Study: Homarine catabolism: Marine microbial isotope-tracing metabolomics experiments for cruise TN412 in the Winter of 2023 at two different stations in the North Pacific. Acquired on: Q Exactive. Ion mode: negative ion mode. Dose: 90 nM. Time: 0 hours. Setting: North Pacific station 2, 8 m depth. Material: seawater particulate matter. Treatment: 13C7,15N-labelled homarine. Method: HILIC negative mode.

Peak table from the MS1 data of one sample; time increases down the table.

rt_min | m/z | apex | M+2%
3.61 | 108.019 | 1.8e5 | -
3.61 | 121.040 | 1.7e5 | -
3.61 | 202.073 | 1.4e5 | -
3.61 | 161.046 | 1.3e5 | -
3.61 | 187.062 | 1.3e5 | -
3.61 | 200.094 | 1.3e5 | -
3.61 | 173.046 | 1.2e5 | -
3.61 | 185.083 | 1.2e5 | -
3.61 | 123.067 | 1.1e5 | -
3.61 | 184.062 | 1.1e5 | -
3.61 | 183.067 | 1.1e5 | -
3.61 | 156.056 | 1.0e5 | -
3.61 | 201.078 | 9.9e4 | -
3.61 | 174.067 | 9.6e4 | -
3.61 | 148.062 | 9.0e4 | -
3.61 | 95.060 | 9.0e4 | -
3.61 | 204.089 | 8.6e4 | -
3.61 | 188.093 | 8.6e4 | -
3.61 | 203.093 | 8.2e4 | -
3.61 | 147.030 | 8.0e4 | -
3.61 | 117.045 | 7.8e4 | -
3.61 | 169.051 | 7.1e4 | -
3.61 | 230.105 | 7.1e4 | -
3.61 | 243.100 | 6.5e4 | -
3.61 | 139.050 | 6.3e4 | -
3.61 | 218.104 | 6.3e4 | -
3.61 | 146.046 | 6.3e4 | -
3.61 | 227.105 | 6.0e4 | -
3.61 | 255.100 | 5.6e4 | -
3.61 | 193.073 | 4.9e4 | -
3.61 | 223.073 | 4.8e4 | -
3.61 | 119.035 | 4.8e4 | -
3.61 | 347.886 | 4.6e4 | -
3.63 | 118.040 | 5.4e5 | -
3.63 | 134.035 | 5.1e5 | -
3.63 | 82.029 | 4.6e5 | -
3.63 | 147.067 | 4.4e5 | -
3.63 | 66.008 | 4.2e5 | -
3.63 | 124.051 | 3.9e5 | -
3.63 | 122.035 | 3.8e5 | -
